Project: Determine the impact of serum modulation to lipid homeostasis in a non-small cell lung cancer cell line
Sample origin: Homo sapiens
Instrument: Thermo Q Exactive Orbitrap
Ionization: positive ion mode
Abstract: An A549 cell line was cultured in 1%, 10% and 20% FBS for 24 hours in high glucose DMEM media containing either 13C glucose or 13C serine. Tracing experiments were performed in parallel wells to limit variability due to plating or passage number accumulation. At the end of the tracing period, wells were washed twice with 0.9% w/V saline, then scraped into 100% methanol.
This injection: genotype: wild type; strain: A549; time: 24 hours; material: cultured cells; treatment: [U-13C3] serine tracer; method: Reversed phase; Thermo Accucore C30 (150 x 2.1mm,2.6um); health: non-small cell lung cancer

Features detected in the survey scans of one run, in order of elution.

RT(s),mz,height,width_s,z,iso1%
2091,348.201,1.9e5,48,-,-
2091,294.938,1.4e5,28,-,-
2091,596.327,1.2e5,29,-,-
2091,590.228,4.3e5,48,-,-
2091,427.067,1.4e5,34,-,-
2091,242.925,1.2e5,23,-,-
2091,488.872,1.2e5,33,-,-
2091,556.859,9.5e4,21,-,-
2115,214.144,4.1e5,6,1,12
2116,236.150,1.4e5,5,-,-
2116,204.124,1.0e5,3,-,-
2116,218.139,1.0e5,3,-,-
2116,234.134,9.7e4,3,-,-
2116,220.040,9.1e4,4,-,-
2116,232.155,8.8e4,6,-,-
2116,248.150,8.1e4,3,-,-
2120,214.144,5.3e5,3,1,12
2126,220.039,1.2e5,3,-,-
2129,214.144,4.9e5,3,1,12
2129,240.170,7.9e4,5,-,-
2140,220.039,1.5e5,3,-,-
2156,220.039,2.0e5,3,-,-
